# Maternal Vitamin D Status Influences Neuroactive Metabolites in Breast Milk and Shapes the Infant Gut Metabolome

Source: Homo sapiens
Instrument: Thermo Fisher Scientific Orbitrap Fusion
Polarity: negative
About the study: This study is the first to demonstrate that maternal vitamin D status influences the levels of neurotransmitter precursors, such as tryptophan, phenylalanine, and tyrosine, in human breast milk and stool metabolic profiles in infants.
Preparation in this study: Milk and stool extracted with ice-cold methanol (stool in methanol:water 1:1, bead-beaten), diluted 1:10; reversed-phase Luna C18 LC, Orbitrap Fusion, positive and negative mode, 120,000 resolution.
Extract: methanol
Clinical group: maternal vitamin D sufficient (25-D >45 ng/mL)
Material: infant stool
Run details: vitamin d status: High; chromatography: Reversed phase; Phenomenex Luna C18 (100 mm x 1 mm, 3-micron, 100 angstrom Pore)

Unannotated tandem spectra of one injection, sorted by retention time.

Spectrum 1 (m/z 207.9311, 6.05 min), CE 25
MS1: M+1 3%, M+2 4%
mass	height
101.941	6
202.079	100
202.101	9
202.108	5

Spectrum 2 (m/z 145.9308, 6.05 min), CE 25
mass	height
83.050	100
100.125	51
100.933	59
101.061	100

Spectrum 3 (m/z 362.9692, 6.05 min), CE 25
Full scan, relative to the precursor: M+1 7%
mass	height
118.992	5
168.989	14
202.043	5
202.079	100
202.101	11
202.108	4
318.980	14

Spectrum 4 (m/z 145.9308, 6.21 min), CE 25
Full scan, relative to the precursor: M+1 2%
mass	height
54.666	100
55.928	73
56.731	75
58.959	89
67.495	84
68.235	86
118.692	81
131.579	79

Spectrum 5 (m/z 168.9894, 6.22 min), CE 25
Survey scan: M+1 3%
mass	height
52.010	5
58.208	4
58.684	4
64.572	5
64.617	4
69.211	4
114.281	4
129.832	4
134.220	5
168.989	100

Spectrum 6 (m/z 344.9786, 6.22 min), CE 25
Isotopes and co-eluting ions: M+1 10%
mass	height
202.044	6
202.050	5
202.079	100
202.101	9
202.108	6

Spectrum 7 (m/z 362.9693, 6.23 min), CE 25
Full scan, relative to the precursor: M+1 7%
mass	height
118.992	4
168.989	15
202.079	100
202.101	10
202.107	4
318.980	20

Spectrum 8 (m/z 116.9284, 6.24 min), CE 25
mass	height
73.029	13
99.925	45
116.928	100

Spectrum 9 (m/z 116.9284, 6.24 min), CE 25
mass	height
59.013	2
73.029	12
99.925	54
100.926	11
116.928	100

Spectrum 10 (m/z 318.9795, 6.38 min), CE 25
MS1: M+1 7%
mass	height
118.992	16
168.989	44
202.079	100
202.101	11
202.107	5
318.980	29

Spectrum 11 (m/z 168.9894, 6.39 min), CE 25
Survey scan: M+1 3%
mass	height
56.695	3
59.123	4
59.710	3
67.341	4
97.304	5
143.876	5
148.816	4
160.653	4
168.989	100

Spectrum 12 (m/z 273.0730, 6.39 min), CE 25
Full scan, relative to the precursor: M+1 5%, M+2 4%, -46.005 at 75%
mass	height
202.050	9
202.079	100
202.101	10
202.107	4
202.114	3

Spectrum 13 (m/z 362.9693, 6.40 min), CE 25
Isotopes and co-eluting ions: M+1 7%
mass	height
118.992	5
168.989	15
202.050	9
202.079	100
202.101	10
318.980	16

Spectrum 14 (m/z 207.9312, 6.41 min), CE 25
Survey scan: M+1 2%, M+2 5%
mass	height
101.941	5
145.931	4
150.938	3
202.038	4
202.050	8
202.079	100
202.101	10
202.107	3
202.114	5

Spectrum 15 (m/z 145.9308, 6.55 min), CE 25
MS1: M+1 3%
mass	height
63.952	45
81.034	64
87.008	56
101.061	100
110.007	59
135.051	60

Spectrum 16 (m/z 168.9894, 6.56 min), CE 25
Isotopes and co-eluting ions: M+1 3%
mass	height
75.918	4
93.033	4
106.970	4
168.989	100

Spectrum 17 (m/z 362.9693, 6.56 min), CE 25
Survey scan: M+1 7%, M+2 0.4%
mass	height
118.992	5
168.989	12
202.050	7
202.079	100
202.101	9
202.107	4
318.980	9

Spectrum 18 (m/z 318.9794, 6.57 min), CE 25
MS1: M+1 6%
mass	height
118.992	17
168.989	44
202.043	3
202.079	100
202.101	11
202.108	6
318.980	33

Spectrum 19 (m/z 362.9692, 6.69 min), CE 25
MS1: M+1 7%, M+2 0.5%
mass	height
118.992	7
168.989	17
202.038	3
202.050	8
202.079	100
202.101	10
202.108	3
202.114	3
318.980	12

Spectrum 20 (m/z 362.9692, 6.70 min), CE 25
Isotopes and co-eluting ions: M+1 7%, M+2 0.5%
mass	height
168.989	12
202.039	4
202.043	3
202.050	6
202.079	100
202.101	10
202.107	4
202.888	5
318.980	9

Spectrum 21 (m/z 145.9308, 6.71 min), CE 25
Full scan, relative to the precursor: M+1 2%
mass	height
68.786	96
71.197	88
77.655	100

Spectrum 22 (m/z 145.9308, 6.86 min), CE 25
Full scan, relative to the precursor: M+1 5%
mass	height
52.045	55
75.891	58
83.050	75
84.906	63
101.061	100

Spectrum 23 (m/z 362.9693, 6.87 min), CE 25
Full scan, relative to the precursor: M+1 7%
mass	height
118.992	6
168.989	17
202.044	6
202.079	100
202.101	9
202.107	5
318.980	14

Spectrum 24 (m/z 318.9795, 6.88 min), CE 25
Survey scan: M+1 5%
mass	height
118.992	17
168.989	47
202.045	4
202.079	100
202.096	13
202.101	11
202.107	4
318.980	35

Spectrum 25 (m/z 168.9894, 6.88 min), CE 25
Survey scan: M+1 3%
mass	height
53.671	3
55.950	4
58.280	3
61.543	4
64.755	4
84.312	3
111.651	4
124.228	4
168.989	100

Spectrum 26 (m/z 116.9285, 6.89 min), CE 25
mass	height
73.029	15
99.925	47
116.928	100

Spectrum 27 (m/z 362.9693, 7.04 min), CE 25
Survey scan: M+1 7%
mass	height
118.992	3
168.989	11
202.038	3
202.050	6
202.079	100
202.101	10
202.108	4
202.113	3
318.980	10

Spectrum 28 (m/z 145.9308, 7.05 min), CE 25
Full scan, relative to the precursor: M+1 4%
mass	height
56.668	64
58.958	92
62.981	62
65.753	74
66.385	68
77.555	83
102.949	100
138.559	65

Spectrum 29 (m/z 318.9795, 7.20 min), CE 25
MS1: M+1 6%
mass	height
118.992	17
168.989	45
202.079	100
202.101	13
202.107	6
318.980	25

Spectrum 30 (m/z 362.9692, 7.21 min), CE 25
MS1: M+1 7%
mass	height
118.992	4
168.989	12
202.044	5
202.079	100
202.101	10
202.107	5
318.980	9

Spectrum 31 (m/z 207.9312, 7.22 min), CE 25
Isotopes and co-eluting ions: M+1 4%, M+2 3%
mass	height
101.941	5
145.931	3
202.044	4
202.051	7
202.079	100
202.101	10
202.108	4

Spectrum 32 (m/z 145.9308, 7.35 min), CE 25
mass	height
62.042	52
67.993	48
83.050	69
95.912	53
101.061	100
101.080	55

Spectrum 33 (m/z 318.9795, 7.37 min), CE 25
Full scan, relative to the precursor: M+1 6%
mass	height
118.992	17
168.989	47
202.079	100
202.101	12
202.114	3
318.980	25

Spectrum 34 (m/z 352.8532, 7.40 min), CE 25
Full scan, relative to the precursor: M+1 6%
mass	height
146.939	4
202.043	6
202.079	100
202.101	10
202.108	5
202.888	3

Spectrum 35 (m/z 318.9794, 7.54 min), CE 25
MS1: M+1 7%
mass	height
118.992	20
168.989	43
202.079	100
202.096	14
202.101	11
202.107	5
202.114	4
318.980	32

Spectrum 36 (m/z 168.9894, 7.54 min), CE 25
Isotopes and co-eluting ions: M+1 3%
mass	height
52.797	4
59.110	4
71.555	4
125.097	7
126.910	5
157.379	4
165.375	4
168.989	100

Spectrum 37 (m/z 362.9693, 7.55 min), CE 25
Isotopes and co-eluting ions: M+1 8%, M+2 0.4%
mass	height
118.992	4
168.989	19
181.037	7
202.039	3
202.079	100
202.101	9
202.107	5
202.113	4
202.887	3
318.980	13

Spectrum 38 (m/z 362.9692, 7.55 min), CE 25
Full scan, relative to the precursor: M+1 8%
mass	height
118.992	5
168.989	9
181.037	6
202.079	100
202.101	10
202.107	4
318.980	10

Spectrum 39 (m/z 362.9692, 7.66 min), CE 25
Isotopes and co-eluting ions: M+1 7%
mass	height
118.992	4
168.989	13
181.037	12
202.050	7
202.079	100
202.101	10
202.107	4
202.114	3
318.980	9

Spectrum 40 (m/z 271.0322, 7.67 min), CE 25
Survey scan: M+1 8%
mass	height
181.037	9
202.079	100
202.101	11
202.107	5

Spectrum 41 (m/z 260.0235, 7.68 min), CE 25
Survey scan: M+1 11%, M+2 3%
mass	height
180.067	3
199.007	3
202.043	4
202.079	100
202.101	10
202.108	5
260.024	7

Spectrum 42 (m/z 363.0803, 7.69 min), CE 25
mass	height
118.992	7
168.989	20
181.037	20
202.050	8
202.079	100
202.101	11
318.980	15

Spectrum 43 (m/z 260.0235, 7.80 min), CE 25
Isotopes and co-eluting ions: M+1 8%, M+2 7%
mass	height
180.066	5
202.044	5
202.079	100
202.101	9
202.107	4
260.024	6

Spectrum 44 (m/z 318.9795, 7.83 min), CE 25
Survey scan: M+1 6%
mass	height
118.992	16
168.989	42
202.050	9
202.079	100
202.101	10
202.114	3
318.980	29

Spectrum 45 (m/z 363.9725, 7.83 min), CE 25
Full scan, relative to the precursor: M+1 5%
mass	height
168.989	8
181.037	10
202.050	8
202.079	100
202.101	10
318.980	11

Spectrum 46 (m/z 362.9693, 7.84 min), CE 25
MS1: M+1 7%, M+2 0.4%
mass	height
118.992	6
168.989	17
181.037	14
202.050	9
202.079	100
202.101	10
202.114	3
318.980	13

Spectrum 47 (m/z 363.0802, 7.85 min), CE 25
mass	height
118.992	5
168.989	17
181.037	11
202.043	4
202.079	100
202.101	10
202.108	5
202.888	5
318.980	15

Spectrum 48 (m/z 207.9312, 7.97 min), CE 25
mass	height
202.039	4
202.050	6
202.079	100
202.101	10
202.108	4

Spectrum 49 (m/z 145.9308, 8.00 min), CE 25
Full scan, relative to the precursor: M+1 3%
mass	height
52.974	41
55.013	54
56.963	53
67.071	44
83.050	100
100.933	43
101.060	74
127.039	52
141.006	46

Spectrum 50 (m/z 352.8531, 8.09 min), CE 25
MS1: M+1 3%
mass	height
202.038	4
202.050	8
202.079	100
202.101	10
202.108	4
202.114	4

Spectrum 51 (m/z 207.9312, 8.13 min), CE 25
mass	height
150.938	4
202.043	8
202.079	100
202.101	11
202.107	5

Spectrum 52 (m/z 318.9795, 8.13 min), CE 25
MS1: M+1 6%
mass	height
118.992	18
168.989	47
202.044	5
202.079	100
202.101	11
202.108	6
318.980	38

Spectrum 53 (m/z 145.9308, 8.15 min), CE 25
mass	height
83.050	100
101.061	85
117.005	67

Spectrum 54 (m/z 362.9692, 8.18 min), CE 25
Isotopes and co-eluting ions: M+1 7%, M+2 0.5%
mass	height
118.992	4
168.989	15
202.044	5
202.079	100
202.101	11
202.107	5
318.980	10

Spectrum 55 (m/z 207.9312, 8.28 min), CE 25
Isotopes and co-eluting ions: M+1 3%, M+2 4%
mass	height
101.941	3
202.044	6
202.079	100
202.101	10
202.107	5

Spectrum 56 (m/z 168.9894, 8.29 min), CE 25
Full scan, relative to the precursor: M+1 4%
mass	height
69.975	4
80.053	4
162.163	4
168.989	100

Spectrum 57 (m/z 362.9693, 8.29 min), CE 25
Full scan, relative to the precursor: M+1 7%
mass	height
118.992	3
168.989	12
202.044	4
202.079	100
202.101	10
202.107	5
318.980	9

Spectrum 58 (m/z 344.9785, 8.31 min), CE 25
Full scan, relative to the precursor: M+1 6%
mass	height
202.044	4
202.050	7
202.079	100
202.101	10
202.886	3

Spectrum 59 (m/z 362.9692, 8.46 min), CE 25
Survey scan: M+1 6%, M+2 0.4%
mass	height
118.992	4
168.989	16
202.038	3
202.050	8
202.079	100
202.101	10
202.107	4
318.980	11

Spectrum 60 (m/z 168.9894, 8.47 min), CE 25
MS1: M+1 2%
mass	height
65.962	4
84.639	3
96.667	4
98.148	3
120.254	3
130.688	3
136.434	4
154.565	4
168.989	100

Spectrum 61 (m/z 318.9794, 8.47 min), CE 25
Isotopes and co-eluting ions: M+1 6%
mass	height
118.992	17
168.989	46
202.079	100
202.101	11
202.108	5
202.114	4
318.980	30

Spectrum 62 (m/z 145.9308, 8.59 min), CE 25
mass	height
83.050	62
87.008	36
101.061	100
122.067	40
125.041	38
139.124	34

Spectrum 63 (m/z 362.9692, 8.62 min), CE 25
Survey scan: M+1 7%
mass	height
118.992	5
168.989	15
202.045	5
202.050	6
202.079	100
202.101	10
202.107	4
318.980	15

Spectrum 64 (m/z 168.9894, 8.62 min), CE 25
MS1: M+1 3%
mass	height
60.931	3
86.116	3
121.869	4
168.989	100

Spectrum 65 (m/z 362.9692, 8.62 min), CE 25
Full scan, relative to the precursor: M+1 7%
mass	height
118.992	4
168.989	11
202.050	7
202.079	100
202.101	9
202.107	4
318.980	10

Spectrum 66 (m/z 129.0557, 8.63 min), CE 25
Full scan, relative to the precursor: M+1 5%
mass	height
51.002	21
54.308	19
56.149	22
61.523	23
67.984	19
93.573	21
96.401	21
129.056	100

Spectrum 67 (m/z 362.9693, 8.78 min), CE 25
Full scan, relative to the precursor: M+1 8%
mass	height
118.992	5
168.989	17
202.044	4
202.079	100
202.101	11
318.980	12

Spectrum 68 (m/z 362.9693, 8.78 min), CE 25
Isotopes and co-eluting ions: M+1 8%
mass	height
118.992	4
168.989	12
202.050	8
202.079	100
202.101	10
318.980	12

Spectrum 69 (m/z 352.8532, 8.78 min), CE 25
mass	height
146.938	3
202.050	9
202.079	100
202.101	11

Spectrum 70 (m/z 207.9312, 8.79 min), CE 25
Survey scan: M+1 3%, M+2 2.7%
mass	height
101.941	5
145.931	4
150.939	3
202.050	9
202.079	100
202.101	11
202.114	4

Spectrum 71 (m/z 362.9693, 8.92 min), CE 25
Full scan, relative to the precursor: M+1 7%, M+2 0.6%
mass	height
118.992	5
168.989	17
202.079	100
202.101	10
202.108	5
318.980	17

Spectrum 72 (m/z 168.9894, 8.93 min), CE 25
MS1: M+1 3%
mass	height
55.237	4
56.379	4
58.957	4
60.874	5
62.956	4
71.713	4
83.658	4
91.826	4
99.295	4
168.989	100

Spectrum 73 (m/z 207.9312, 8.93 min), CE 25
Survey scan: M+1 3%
mass	height
101.941	6
145.931	4
202.044	6
202.079	100
202.101	10
202.108	6
202.888	3

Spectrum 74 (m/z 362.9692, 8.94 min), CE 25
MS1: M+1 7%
mass	height
118.992	4
168.989	12
202.044	5
202.079	100
202.101	10
202.107	5
318.980	9

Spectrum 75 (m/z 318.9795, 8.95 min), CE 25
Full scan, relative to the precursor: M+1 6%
mass	height
118.992	15
168.989	44
202.031	3
202.044	5
202.079	100
202.101	11
202.107	4
318.980	33

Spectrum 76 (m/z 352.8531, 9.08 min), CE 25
mass	height
146.939	4
202.044	5
202.079	100
202.101	8
202.108	6

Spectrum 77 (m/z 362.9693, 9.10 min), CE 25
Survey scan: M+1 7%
mass	height
118.992	4
168.989	13
202.044	6
202.079	100
202.101	9
202.108	5
318.980	13

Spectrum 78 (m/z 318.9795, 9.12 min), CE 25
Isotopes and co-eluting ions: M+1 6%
mass	height
118.992	20
168.989	43
202.079	100
202.101	10
202.114	4
318.980	28

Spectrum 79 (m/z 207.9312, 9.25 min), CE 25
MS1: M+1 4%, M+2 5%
mass	height
101.941	3
202.038	4
202.079	100
202.101	8
202.107	5

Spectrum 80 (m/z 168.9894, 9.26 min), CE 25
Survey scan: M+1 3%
mass	height
56.773	4
62.384	4
62.484	4
66.229	4
70.547	4
75.494	4
76.817	4
81.970	3
137.441	5
168.989	100

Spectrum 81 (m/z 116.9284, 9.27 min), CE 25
mass	height
59.014	2
73.029	22
99.008	4
99.925	48
116.928	100

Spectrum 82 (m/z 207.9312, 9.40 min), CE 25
mass	height
202.043	5
202.079	100
202.101	10
202.108	6

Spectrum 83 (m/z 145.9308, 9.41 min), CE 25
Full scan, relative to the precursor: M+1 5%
mass	height
70.877	65
83.050	93
101.061	100
116.949	76

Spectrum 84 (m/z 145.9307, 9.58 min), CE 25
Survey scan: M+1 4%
mass	height
67.930	44
83.050	100
101.061	61

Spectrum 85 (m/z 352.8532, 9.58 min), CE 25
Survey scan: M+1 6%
mass	height
202.038	3
202.050	8
202.079	100
202.101	9
202.107	4
202.114	4

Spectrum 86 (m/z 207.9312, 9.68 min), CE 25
mass	height
202.079	100
202.101	10
202.107	5

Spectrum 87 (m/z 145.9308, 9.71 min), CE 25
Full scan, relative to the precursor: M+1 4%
mass	height
52.863	72
54.280	78
65.123	71
67.440	75
81.796	68
83.050	100
98.148	77
101.060	100
106.187	73
138.447	64

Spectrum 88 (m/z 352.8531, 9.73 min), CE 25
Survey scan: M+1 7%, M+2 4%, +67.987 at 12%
mass	height
202.079	100
202.101	9
202.107	6

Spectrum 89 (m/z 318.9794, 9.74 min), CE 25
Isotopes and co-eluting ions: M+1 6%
mass	height
118.992	16
168.989	39
202.079	100
202.101	11
202.107	4
318.980	27

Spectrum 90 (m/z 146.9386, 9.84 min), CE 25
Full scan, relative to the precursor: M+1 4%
mass	height
59.014	100
59.223	80
59.466	81
62.001	84
62.155	93
83.594	82
94.828	92
104.406	93

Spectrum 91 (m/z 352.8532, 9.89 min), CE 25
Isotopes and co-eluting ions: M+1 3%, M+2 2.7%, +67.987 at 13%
mass	height
202.038	3
202.050	7
202.079	100
202.101	9
202.108	4
202.113	3
202.888	4

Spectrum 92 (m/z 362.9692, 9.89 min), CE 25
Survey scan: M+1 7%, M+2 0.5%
mass	height
118.992	4
168.989	10
202.050	10
202.079	100
202.101	10
202.108	3
202.114	4
318.980	8

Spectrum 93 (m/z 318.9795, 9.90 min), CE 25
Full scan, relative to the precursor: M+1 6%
mass	height
118.992	16
168.989	42
202.050	8
202.079	100
202.101	9
202.107	4
202.114	3
318.980	36

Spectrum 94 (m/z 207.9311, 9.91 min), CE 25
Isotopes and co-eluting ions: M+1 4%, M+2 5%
mass	height
101.941	4
117.936	3
145.930	4
202.079	100
202.101	10
202.108	5

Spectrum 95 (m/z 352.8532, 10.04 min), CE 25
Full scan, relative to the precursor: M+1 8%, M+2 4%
mass	height
146.938	3
202.079	100
202.101	11
202.107	4
202.887	4

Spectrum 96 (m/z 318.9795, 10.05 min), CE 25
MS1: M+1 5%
mass	height
118.992	18
168.989	49
202.043	7
202.079	100
202.101	11
202.108	7
318.980	34

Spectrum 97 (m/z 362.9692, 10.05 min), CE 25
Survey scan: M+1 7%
mass	height
118.992	4
168.989	13
202.079	100
202.101	9
202.108	6
318.980	14

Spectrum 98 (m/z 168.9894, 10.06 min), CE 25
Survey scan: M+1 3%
mass	height
54.922	3
58.944	3
168.989	100

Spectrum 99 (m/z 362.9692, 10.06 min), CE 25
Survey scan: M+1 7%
mass	height
118.992	4
168.989	12
202.032	3
202.044	6
202.079	100
202.101	8
202.108	5
318.980	11

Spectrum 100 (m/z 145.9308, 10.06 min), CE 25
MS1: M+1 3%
mass	height
64.944	67
83.050	91
87.008	100
107.850	70
